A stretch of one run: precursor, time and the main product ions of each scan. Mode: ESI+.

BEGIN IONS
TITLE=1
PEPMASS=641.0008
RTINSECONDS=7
290.9681 19
394.9552 22
400.2848 18
425.4227 22
465.4219 21
512.6206 20
561.9999 21
602.0200 100
603.0257 29
637.9719 27
END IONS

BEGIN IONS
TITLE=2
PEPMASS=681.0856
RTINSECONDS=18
229.9712 6
248.9768 5
318.8518 6
399.8321 7
530.8619 12
540.0168 8
586.0644 5
586.9052 5
622.0330 100
623.0422 17
END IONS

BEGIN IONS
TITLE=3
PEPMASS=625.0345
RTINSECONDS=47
393.9697 3
477.9909 5
540.0049 13
541.0081 4
558.0166 4
622.0287 100
623.0320 36
END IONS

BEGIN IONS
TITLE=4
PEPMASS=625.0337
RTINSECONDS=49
475.9920 3
477.9913 5
540.0069 14
541.0107 4
558.0163 4
622.0285 100
623.0320 32
END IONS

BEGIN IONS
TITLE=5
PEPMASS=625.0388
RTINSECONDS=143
475.9950 4
477.9905 5
540.0043 15
541.0114 4
558.0162 6
622.0284 100
623.0316 34
END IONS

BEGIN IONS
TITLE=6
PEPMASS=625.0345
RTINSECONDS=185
393.9675 4
475.9921 4
477.9867 4
540.0073 14
558.0222 6
622.0284 100
623.0318 36
END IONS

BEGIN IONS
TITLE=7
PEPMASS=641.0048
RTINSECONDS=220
129.1063 24
187.1438 28
199.1929 27
348.8693 28
434.9203 24
435.9747 26
451.7430 28
541.9974 27
602.0253 100
613.4989 27
END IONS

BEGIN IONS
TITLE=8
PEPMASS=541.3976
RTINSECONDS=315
124.9905 9
155.0142 9
185.0105 8
281.0712 10
323.0754 10
409.1624 100
410.1656 27
443.1358 10
461.1453 12
493.1063 14
END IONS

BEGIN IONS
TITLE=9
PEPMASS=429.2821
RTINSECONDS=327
173.0706 2
193.0251 2
235.0343 2
247.0802 2
255.1255 2
274.9347 2
387.0145 2
387.2361 10
388.2300 3
429.2832 100
END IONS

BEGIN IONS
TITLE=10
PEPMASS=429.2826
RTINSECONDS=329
97.0217 1
223.9791 1
229.1061 1
264.9641 1
279.0720 1
309.9785 1
349.9923 1
387.2356 11
388.2352 2
429.2821 100
END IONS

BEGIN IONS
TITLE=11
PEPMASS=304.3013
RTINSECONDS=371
91.0552 66
92.0571 6
174.1121 5
184.8601 4
212.2369 100
213.2396 15
220.8688 5
226.0444 4
246.9010 5
304.2970 55
END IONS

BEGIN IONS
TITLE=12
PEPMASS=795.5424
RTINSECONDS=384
120.0792 6
183.1569 4
213.1362 3
222.1210 3
234.1774 3
262.1208 3
583.8141 3
694.4501 3
756.0967 3
795.5416 100
END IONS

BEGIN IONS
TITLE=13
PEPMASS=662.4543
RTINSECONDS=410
283.2993 2
286.0365 1
365.9780 2
371.1097 1
425.8840 1
483.5022 1
487.7578 2
619.4106 3
649.9698 2
662.4529 100
END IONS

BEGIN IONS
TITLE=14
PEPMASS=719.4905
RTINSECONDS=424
230.1127 1
349.3595 1
378.7765 1
382.8188 1
439.7936 1
554.7975 1
663.0800 1
677.4406 1
716.5746 1
719.4912 100
END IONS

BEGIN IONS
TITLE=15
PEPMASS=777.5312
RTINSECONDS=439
87.0998 1
157.1216 1
190.0000 1
214.0682 2
282.0859 1
590.6061 1
592.7662 1
642.0906 1
757.5893 1
777.5328 100
END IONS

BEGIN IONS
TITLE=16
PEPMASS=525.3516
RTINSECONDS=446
116.9630 7
140.0751 8
171.0147 7
179.0837 9
203.1122 8
299.8886 8
333.0580 7
451.0688 7
488.7928 8
525.3484 100
END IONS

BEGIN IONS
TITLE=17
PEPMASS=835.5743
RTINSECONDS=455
89.0596 1
157.1224 1
426.3105 1
542.6399 1
555.1360 1
560.1110 1
679.3525 1
743.4731 1
835.5740 100
END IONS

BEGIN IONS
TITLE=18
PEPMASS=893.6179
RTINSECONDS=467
99.0756 2
157.1271 1
461.0451 1
507.6573 1
644.0002 1
654.0273 2
797.0561 2
845.2111 1
889.6729 2
893.6162 100
END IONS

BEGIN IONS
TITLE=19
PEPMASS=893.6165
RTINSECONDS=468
186.0681 1
196.9709 1
353.8983 1
477.9478 1
525.0632 1
673.7736 1
729.2062 1
850.1799 1
871.9130 1
893.6155 100
END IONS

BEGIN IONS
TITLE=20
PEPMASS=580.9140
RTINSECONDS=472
166.9558 88
176.9547 82
184.0827 79
201.1100 96
266.8897 79
293.8396 83
331.2097 92
348.2178 100
496.6582 93
505.3222 98
END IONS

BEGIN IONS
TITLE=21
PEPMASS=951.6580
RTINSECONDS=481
169.0784 2
175.1299 1
183.1137 1
215.1669 1
293.0211 2
593.6116 1
785.1712 1
937.5701 1
947.6957 1
951.6627 100
END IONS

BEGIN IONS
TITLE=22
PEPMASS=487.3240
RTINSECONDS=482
202.8574 5
223.1257 6
255.1449 5
284.8094 5
285.8079 5
319.1088 10
331.1778 5
402.7851 5
429.2991 5
487.3261 100
END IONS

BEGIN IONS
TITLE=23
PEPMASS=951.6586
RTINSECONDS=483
98.0577 1
148.0499 1
157.1231 1
158.1255 1
216.1684 1
246.1976 1
289.1987 1
297.0172 1
340.2853 1
951.6584 100
END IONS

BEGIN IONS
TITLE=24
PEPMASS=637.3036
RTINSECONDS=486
239.0460 7
337.0240 40
393.0878 34
394.0877 6
469.1146 11
525.1819 33
526.1835 12
581.2421 100
582.2462 30
637.3022 29
END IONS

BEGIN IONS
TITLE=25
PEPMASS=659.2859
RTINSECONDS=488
91.9593 7
117.0540 11
136.0601 6
273.0791 6
377.3526 7
388.7420 6
412.7686 5
467.4942 6
540.6325 5
659.2824 100
END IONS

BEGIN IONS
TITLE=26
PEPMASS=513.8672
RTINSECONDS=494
97.0629 48
165.0130 43
218.0236 48
304.8411 100
316.8803 47
353.2294 44
371.2331 54
425.0744 44
487.3126 49
506.3550 46
END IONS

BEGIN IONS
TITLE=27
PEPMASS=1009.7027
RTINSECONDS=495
118.0934 1
157.1306 2
158.1216 1
355.0967 1
529.0764 1
699.4613 1
750.0870 1
835.1622 1
1005.7387 2
1009.7006 100
END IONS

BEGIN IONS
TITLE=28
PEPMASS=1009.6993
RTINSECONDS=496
236.1416 1
310.1387 1
507.5446 1
564.8769 1
775.6839 1
785.0027 1
785.5406 1
1005.7427 2
1006.7420 1
1009.7034 100
END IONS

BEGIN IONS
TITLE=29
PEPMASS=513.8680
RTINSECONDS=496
157.1282 84
182.0713 100
191.0517 85
227.1789 93
276.9449 99
331.0759 92
371.2299 89
375.0682 85
441.7092 100
506.4512 85
END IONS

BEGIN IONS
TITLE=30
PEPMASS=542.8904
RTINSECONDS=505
115.0751 100
116.0791 56
185.1305 50
219.8634 43
328.0985 49
371.2474 59
429.3050 53
463.8350 45
528.4735 81
530.4984 48
END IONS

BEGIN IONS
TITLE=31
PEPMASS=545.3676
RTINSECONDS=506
99.0836 2
115.0758 2
157.1225 4
159.1178 2
375.2118 2
487.3282 2
510.4584 4
528.4789 6
529.4792 4
545.3688 100
END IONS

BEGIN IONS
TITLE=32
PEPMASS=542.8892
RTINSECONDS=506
97.0982 33
115.0809 30
139.0714 31
157.1238 62
184.8884 36
250.0167 32
371.2330 43
429.2729 79
524.3348 76
528.4714 100
END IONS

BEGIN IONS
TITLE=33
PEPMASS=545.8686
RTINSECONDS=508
157.1218 6
201.1631 4
254.2122 4
429.2848 4
510.4666 9
524.3414 8
524.8470 6
528.4753 15
529.4778 12
545.8686 100
END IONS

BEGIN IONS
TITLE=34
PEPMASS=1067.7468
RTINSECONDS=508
157.1369 1
249.8859 2
606.7798 2
677.6859 2
732.1432 1
868.8923 1
918.6450 1
1062.9764 2
1064.7966 2
1067.7457 100
END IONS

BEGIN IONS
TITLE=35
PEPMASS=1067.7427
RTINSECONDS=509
184.8951 4
233.9435 3
235.0040 4
587.5468 3
617.9412 4
657.7200 4
825.4391 3
893.4150 3
1065.6610 4
1067.7434 100
END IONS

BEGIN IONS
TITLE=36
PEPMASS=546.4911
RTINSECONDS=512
121.1040 8
138.1353 7
159.1187 11
163.1468 10
191.1781 9
322.2726 6
456.3951 7
528.4775 35
529.4891 12
546.4886 100
END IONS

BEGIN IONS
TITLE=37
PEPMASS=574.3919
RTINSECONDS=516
157.1225 8
176.0893 3
195.9588 3
289.1405 3
299.0175 3
387.7564 3
429.2885 4
448.6542 3
502.1348 3
574.3852 100
END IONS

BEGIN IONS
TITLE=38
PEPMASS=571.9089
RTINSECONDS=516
139.0748 89
157.1178 100
215.1578 83
217.8907 93
389.2532 95
389.9060 83
401.7841 87
429.2836 98
487.3272 95
553.3579 99
END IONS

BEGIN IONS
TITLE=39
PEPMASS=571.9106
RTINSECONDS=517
157.1218 57
158.1292 100
215.1661 62
242.8497 29
353.2285 78
371.2341 36
429.2799 45
487.3302 32
505.3314 56
553.3619 78
END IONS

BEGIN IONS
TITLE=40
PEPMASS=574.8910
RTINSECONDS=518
157.1248 7
158.1202 2
193.8840 2
233.1735 2
371.2354 2
430.2770 3
448.6658 2
485.6718 3
487.3321 2
574.8898 100
END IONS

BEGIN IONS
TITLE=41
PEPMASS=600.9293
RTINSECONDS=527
157.1240 100
215.1660 72
255.1560 67
303.0667 61
355.2161 54
371.2434 66
416.7531 67
487.3196 69
527.3647 78
582.3782 79
END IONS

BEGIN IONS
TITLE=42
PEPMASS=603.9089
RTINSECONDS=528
81.0730 3
157.1225 7
170.9520 2
348.2671 2
371.2478 2
372.2432 2
389.2504 2
511.8159 2
582.3923 3
603.9116 100
END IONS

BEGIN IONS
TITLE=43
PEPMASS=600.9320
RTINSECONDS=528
117.0936 26
157.1223 100
171.1005 17
215.1569 32
235.1825 18
269.0654 20
295.1839 22
371.2360 19
557.9891 25
582.8881 28
END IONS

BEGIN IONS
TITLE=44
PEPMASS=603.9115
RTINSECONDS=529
115.9661 2
157.1220 9
183.0545 2
186.9639 2
291.2371 2
331.2085 3
360.9563 2
447.2951 4
582.3864 5
603.9103 100
END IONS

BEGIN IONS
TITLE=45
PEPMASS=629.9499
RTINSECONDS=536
117.0919 35
157.1189 100
215.1706 32
224.0643 30
227.0422 28
357.0778 39
371.1049 28
408.3244 30
429.2721 34
545.3717 31
END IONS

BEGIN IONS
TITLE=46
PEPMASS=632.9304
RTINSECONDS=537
157.1196 3
225.0352 3
257.1133 2
356.0581 2
358.7573 3
371.2403 3
429.2779 3
611.4066 6
611.9033 3
632.9290 100
END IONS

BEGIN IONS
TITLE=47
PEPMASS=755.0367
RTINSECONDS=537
124.9997 75
175.1367 99
176.1380 67
184.0743 100
186.1172 86
215.1495 91
291.2144 70
292.9930 65
296.1827 63
563.3877 66
END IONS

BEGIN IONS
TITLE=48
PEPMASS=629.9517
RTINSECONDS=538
105.0746 21
157.1230 100
285.0117 21
353.2404 27
355.0632 22
371.2427 27
429.2858 50
469.3090 30
527.3475 20
545.3486 22
END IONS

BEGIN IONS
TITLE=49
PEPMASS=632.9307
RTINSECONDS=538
99.0816 2
157.1239 4
295.1859 2
356.0701 2
371.2440 3
429.2903 3
583.3996 2
611.9119 2
612.4036 2
632.9296 100
END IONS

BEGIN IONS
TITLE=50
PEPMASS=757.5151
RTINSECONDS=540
158.9582 5
175.1336 8
184.0724 25
233.1784 8
285.8161 6
446.7143 6
505.3415 11
617.5494 9
618.5462 9
757.5130 100
END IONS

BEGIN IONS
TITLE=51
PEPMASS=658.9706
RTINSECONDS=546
115.0758 18
157.1215 100
184.0750 23
215.1663 19
233.1752 29
251.1764 26
371.2522 37
411.2719 34
429.2702 33
545.3671 28
END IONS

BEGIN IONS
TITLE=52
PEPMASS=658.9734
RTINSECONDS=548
115.0733 27
117.0883 43
157.1217 100
215.1654 29
233.1749 31
295.1901 27
353.2243 34
371.2420 70
429.2828 27
545.3622 27
END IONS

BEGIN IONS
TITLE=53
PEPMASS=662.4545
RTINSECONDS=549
90.9754 4
136.0658 6
157.1231 14
158.1235 5
295.1887 4
314.7741 4
411.2742 4
487.3230 5
640.4213 5
662.4542 100
END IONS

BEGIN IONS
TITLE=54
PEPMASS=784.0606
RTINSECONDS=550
119.0996 76
131.0700 76
208.8975 69
302.2097 83
505.3362 100
532.7983 65
563.3868 65
679.4686 79
725.9968 65
737.5037 71
END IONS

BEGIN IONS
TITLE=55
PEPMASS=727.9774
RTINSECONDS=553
87.0471 9
157.1224 12
357.1522 9
475.2914 16
533.3311 9
649.4183 12
650.3779 12
704.9714 10
707.4617 19
727.9740 100
END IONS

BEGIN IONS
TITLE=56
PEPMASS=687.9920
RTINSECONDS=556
115.0854 29
144.0474 28
157.1211 100
190.9057 38
215.1638 66
295.1971 32
354.2237 27
371.2389 30
585.4073 34
669.4440 27
END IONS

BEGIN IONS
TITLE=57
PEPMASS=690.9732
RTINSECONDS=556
157.1193 2
176.9090 2
203.0978 2
215.1639 2
295.1886 3
371.2332 2
430.2834 2
545.3618 2
670.3660 2
690.9716 100
END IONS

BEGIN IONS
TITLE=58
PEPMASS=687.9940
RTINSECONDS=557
157.1212 100
158.1211 22
215.1646 23
223.0613 22
359.0304 38
360.0234 21
371.2439 48
411.2681 24
429.2805 50
545.3748 25
END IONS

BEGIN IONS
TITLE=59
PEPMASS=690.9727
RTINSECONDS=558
115.0739 2
157.1194 6
255.1595 2
299.0605 1
313.2014 2
371.2518 2
429.2848 4
669.4373 2
669.9464 1
690.9714 100
END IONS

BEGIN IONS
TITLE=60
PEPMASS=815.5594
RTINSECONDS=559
117.0898 7
184.0775 8
284.8126 6
285.8120 6
313.1965 7
371.2436 6
563.3876 9
679.4618 7
737.5002 7
815.5579 100
END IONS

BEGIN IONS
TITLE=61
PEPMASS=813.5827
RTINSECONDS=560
117.0915 56
118.0966 79
140.0679 69
175.1326 100
184.0737 92
302.8336 65
331.2036 77
389.2516 65
447.2895 100
505.3289 76
END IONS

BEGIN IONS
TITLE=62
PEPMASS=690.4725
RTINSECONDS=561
115.0875 4
124.0980 5
129.0397 4
157.1183 8
190.9047 6
227.1246 4
235.2088 4
357.2070 5
408.7133 4
690.4691 100
END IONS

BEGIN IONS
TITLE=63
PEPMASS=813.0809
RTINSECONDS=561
115.0762 100
117.0919 57
124.9970 41
133.9639 43
184.0760 60
184.9014 43
234.1794 48
284.8150 77
447.2956 61
737.5158 42
END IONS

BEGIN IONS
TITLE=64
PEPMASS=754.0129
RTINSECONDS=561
117.0919 56
175.1338 62
184.8929 63
417.2477 54
475.2921 100
591.3679 61
592.3640 54
649.4110 52
650.4180 61
750.8280 57
END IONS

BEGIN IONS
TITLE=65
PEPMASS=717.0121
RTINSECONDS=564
121.1040 33
157.1233 97
158.1289 36
175.1362 34
215.1597 37
313.2046 35
545.3621 46
577.5251 100
578.5217 78
585.4005 32
END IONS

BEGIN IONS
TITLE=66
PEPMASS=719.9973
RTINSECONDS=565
157.1209 4
273.2061 3
286.0010 3
353.2293 3
371.2325 5
429.2828 4
577.5239 11
578.5219 4
661.4593 4
719.9913 100
END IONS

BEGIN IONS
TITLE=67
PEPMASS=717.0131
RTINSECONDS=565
99.0819 17
101.0971 15
115.0770 29
117.0892 36
157.1209 100
215.1655 17
284.8138 21
371.2474 29
429.2903 18
577.5178 33
END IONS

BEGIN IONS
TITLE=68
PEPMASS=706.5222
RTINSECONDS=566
115.0738 18
117.0919 16
157.1216 100
215.1629 33
233.1755 12
371.2369 15
411.2690 9
429.2850 11
469.3138 14
545.3594 10
END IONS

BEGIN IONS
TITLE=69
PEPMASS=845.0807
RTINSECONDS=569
175.1308 5
190.9024 4
313.1955 8
387.2453 5
389.2545 4
505.3363 5
506.3417 6
563.3818 8
621.4214 6
845.0821 100
END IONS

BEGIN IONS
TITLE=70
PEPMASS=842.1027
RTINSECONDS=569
117.0895 100
175.1295 87
233.1751 71
331.2103 67
561.3652 59
563.3732 83
603.4128 43
621.4159 50
679.4543 64
737.5076 55
END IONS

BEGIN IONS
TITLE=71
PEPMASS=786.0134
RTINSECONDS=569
184.0756 9
284.8152 36
475.2944 14
533.3423 13
591.3810 12
649.4071 22
707.4517 12
763.0190 8
766.4941 8
786.0113 100
END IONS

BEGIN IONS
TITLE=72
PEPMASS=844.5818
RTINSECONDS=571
99.0779 7
175.1329 16
215.1472 7
284.8139 15
313.1966 17
331.2058 7
389.2471 7
563.3600 9
795.5534 7
844.5818 100
END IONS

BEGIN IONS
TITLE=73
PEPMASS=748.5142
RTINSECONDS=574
99.0843 2
115.0761 2
157.1225 7
284.8226 2
295.1892 3
429.2837 3
469.3155 2
604.5460 5
605.5411 3
748.5132 100
END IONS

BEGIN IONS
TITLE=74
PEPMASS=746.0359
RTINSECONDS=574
117.0930 20
123.1150 16
157.1227 49
190.9017 19
215.1645 38
216.1691 13
273.2057 16
371.2401 27
603.5375 100
604.5454 51
END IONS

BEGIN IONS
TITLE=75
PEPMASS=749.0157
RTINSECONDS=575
157.1225 9
206.1414 2
215.1646 2
284.8167 2
371.2456 2
429.2870 3
543.3491 2
545.3580 2
747.5030 3
749.0142 100
END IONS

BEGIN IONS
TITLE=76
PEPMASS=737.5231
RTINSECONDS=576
99.0773 17
115.0769 33
157.1214 100
215.1645 25
255.1579 13
371.2465 20
411.2794 15
429.2798 23
487.3317 13
545.3548 13
END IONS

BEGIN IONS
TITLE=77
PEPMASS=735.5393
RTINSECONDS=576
115.0752 16
117.0901 31
157.1243 100
159.1412 15
175.1336 16
215.1656 22
216.1655 12
233.1767 12
371.2382 16
411.2686 13
END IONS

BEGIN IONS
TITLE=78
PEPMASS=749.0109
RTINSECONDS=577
99.0781 2
115.0789 2
157.1219 10
371.2378 3
429.2846 4
487.3147 2
604.5410 3
605.5509 2
747.5103 2
749.0150 100
END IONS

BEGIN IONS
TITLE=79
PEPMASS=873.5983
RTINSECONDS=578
115.0744 5
117.0893 5
157.1243 5
233.1809 5
313.1994 8
505.3226 5
563.3726 8
621.4249 4
679.4626 14
873.5986 100
END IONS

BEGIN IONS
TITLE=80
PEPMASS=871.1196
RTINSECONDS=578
233.1734 57
291.2153 66
313.1957 48
447.2918 72
505.3373 100
563.3834 77
621.4255 73
737.5010 68
795.5576 47
853.5900 62
END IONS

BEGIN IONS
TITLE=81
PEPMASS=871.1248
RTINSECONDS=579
117.0901 40
157.1185 38
175.1305 33
447.2952 100
505.3388 48
563.3753 52
564.3780 40
621.4283 32
679.4592 77
795.5409 48
END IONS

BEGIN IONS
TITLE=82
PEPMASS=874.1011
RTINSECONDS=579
233.1737 5
331.2068 6
389.2578 6
505.3400 6
563.3757 9
621.4154 9
679.4787 7
795.5258 5
872.5941 17
874.1013 100
END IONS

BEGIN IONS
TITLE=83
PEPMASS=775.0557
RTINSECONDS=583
115.0780 36
157.1231 100
215.1647 25
273.2017 23
299.0643 31
355.0716 43
359.0272 24
371.2462 29
429.2761 46
487.3301 22
END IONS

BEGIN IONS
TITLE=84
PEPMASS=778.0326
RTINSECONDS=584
157.1215 14
225.0560 3
233.1786 3
299.0661 4
355.0717 11
357.0693 4
371.2409 3
372.2423 3
429.2764 3
778.0342 100
END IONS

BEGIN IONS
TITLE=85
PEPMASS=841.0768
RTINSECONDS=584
87.0442 92
117.0918 75
157.1219 49
417.2470 55
475.2985 44
533.3291 67
591.3701 100
649.4135 96
765.4952 81
823.5325 59
END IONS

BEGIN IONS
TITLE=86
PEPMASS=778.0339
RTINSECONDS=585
157.1234 8
206.1371 2
223.0660 3
355.0723 2
371.2465 4
373.0831 2
429.2754 3
447.3132 3
775.1807 2
778.0353 100
END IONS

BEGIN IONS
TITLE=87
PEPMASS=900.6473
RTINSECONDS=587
117.0890 67
175.1350 100
233.1739 62
389.2696 70
447.2903 90
505.3268 66
621.4163 64
737.4905 57
795.5496 68
853.5820 62
END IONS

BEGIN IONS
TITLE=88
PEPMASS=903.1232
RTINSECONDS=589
215.1389 10
291.2178 10
505.3313 18
563.3812 9
564.3712 9
679.4721 11
737.4982 27
738.5084 13
796.5384 10
903.1230 100
END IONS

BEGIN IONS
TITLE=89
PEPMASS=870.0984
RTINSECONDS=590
175.1325 62
417.2475 99
475.2832 47
476.2841 50
533.3303 74
591.3720 99
592.3722 54
649.4111 89
707.4623 100
765.4912 91
END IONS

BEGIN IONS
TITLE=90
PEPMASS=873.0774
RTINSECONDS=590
99.0816 8
200.1195 11
341.1925 8
417.2463 16
475.2900 23
533.3275 8
591.3734 23
649.4141 8
765.5035 11
873.0778 100
END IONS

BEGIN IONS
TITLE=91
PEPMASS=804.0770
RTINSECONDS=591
115.0779 15
157.1232 100
175.1296 14
206.1451 10
215.1642 10
291.2144 12
295.1883 15
429.2897 22
545.3688 16
744.5563 11
END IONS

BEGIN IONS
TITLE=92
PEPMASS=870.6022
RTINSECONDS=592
157.1213 89
175.1335 40
359.2087 34
417.2491 96
475.2948 49
591.3721 100
649.4240 46
707.4506 56
765.5079 46
823.5432 46
END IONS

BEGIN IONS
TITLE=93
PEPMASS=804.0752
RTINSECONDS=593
99.0819 18
157.1226 100
158.1251 34
175.1346 27
216.1689 21
313.1938 17
331.2462 32
411.2713 20
429.3003 22
430.2803 19
END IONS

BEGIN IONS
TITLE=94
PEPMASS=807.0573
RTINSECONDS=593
157.1212 8
215.1609 4
264.1819 2
313.1891 2
429.2926 3
487.3309 2
528.3563 2
786.0339 2
804.5695 2
807.0543 100
END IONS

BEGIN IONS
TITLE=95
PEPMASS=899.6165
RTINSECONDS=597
359.2000 55
417.2449 79
475.2838 68
533.3311 100
534.3295 64
591.3765 81
649.4101 62
707.4706 55
765.4963 65
824.5472 54
END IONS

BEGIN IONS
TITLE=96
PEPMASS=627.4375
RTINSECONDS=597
117.0919 32
371.2422 41
389.2537 42
409.7748 30
447.2921 57
496.8437 32
505.3322 41
506.3438 28
563.3659 28
624.0355 100
END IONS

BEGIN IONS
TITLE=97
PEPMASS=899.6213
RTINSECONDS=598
117.0934 44
157.1273 36
417.2469 42
475.2933 100
533.3336 65
591.3724 75
649.4157 62
650.4287 35
707.4602 35
765.5057 62
END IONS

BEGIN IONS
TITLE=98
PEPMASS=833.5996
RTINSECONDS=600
152.1121 32
157.1202 100
177.1172 43
215.1693 48
233.1728 48
264.1797 30
371.2389 43
545.3635 27
603.4023 29
830.0448 29
END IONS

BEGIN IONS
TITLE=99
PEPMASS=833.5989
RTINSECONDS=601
157.1215 100
215.1622 26
231.1586 26
264.1836 37
353.2339 56
371.2392 33
430.2813 22
487.3314 30
603.4069 22
833.6031 22
END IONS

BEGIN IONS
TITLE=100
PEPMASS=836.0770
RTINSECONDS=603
99.0802 4
157.1212 10
215.1675 9
307.1610 3
343.7733 3
348.9391 3
371.2516 4
833.8965 3
834.2133 3
836.0768 100
END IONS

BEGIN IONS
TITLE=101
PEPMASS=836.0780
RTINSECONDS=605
117.0901 7
157.1240 13
184.8941 7
216.9207 9
331.2460 6
342.7694 7
400.7390 6
661.4501 7
833.5492 11
836.0792 100
END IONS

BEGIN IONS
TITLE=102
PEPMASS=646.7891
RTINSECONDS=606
157.1271 33
233.1711 51
331.2075 28
389.2495 100
409.2676 43
447.2936 47
467.3078 43
467.8122 29
505.3327 55
525.8469 30
END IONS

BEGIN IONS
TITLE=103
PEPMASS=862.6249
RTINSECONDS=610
157.1226 100
158.1243 24
175.1301 24
190.8975 21
215.1647 38
233.1723 26
255.1513 16
273.2029 15
371.2313 18
429.2883 20
END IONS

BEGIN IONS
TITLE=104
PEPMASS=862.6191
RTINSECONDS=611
115.0743 31
117.0900 26
157.1207 100
158.1202 19
175.1333 17
190.9001 23
198.8622 17
215.1624 32
233.1743 62
429.2799 26
END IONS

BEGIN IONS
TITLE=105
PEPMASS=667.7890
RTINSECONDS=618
389.2522 12
438.2935 9
438.7909 9
447.2952 17
505.3354 10
525.3569 8
533.3300 8
563.3757 14
621.4199 10
667.7866 100
END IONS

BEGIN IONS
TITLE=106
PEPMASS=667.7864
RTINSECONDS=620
87.0431 12
175.1298 14
380.7491 13
467.3104 18
475.2863 11
496.3290 11
505.3387 18
563.3810 12
621.4166 18
667.7867 100
END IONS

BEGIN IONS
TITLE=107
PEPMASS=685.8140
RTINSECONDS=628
117.0903 85
175.1329 75
190.9039 44
233.1860 51
313.1964 46
389.2498 100
438.2943 46
475.2883 45
563.3780 58
679.4574 86
END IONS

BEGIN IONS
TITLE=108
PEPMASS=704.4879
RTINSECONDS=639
117.0917 53
175.1341 80
233.1739 46
313.1977 53
389.2447 48
409.2740 54
475.2875 53
505.3333 49
563.3795 100
679.4647 45
END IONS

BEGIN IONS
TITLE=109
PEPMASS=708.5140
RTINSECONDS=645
439.2090 14
495.2657 78
496.2734 18
551.3294 100
552.3328 25
607.3923 67
608.3976 36
609.3973 10
663.4549 55
664.4596 17
END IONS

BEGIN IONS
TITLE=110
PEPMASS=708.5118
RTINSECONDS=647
439.2024 29
495.2682 92
496.2675 28
551.3301 100
552.3358 40
553.3322 11
607.3942 96
608.3921 35
663.4489 73
664.4505 16
END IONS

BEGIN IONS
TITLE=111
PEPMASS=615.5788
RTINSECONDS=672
168.1143 6
181.0888 6
196.8653 6
208.8879 5
315.1112 7
408.9999 5
478.9807 7
559.5191 44
560.5171 8
615.5831 100
END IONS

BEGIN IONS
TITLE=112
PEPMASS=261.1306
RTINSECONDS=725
144.0836 4
147.0816 5
149.0832 5
162.0998 4
183.0884 6
187.0946 4
189.0762 4
205.0494 5
217.8598 4
261.1319 100
END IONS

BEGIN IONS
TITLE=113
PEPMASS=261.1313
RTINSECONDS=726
118.0476 5
119.0248 6
124.0838 7
132.0722 5
137.0814 5
155.0647 6
164.1079 9
201.1261 5
203.0965 5
261.1299 100
END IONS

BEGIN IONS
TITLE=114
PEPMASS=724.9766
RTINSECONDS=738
582.0211 10
602.0211 12
637.9486 9
681.9552 11
683.9501 24
701.9609 100
702.9638 13
703.9601 44
711.9597 13
713.9530 7
END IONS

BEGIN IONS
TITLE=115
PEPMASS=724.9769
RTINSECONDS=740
582.0212 6
602.0204 8
663.9474 5
681.9550 14
683.9520 19
701.9611 100
702.9669 16
703.9595 33
704.9626 5
711.9543 13
END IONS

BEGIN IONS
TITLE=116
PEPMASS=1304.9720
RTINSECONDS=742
683.9531 16
685.9483 8
701.9616 100
702.9630 17
703.9595 31
711.9631 11
713.9568 6
1304.9652 20
END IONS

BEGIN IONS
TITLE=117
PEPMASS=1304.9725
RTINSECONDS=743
683.9484 17
685.9468 9
701.9603 100
702.9597 12
703.9581 45
711.9536 13
713.9470 6
1304.9706 21
END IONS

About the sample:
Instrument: impact
Study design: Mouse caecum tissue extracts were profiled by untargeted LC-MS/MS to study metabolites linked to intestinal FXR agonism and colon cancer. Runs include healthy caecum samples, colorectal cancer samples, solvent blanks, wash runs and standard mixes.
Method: C18 RP-UHPLC, Bruker Maxis Impact, positive ESI
Run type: blank
Dataset: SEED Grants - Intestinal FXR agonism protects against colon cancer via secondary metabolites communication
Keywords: SEED Grants, Mouse, GNPS, Metabolomics
MassIVE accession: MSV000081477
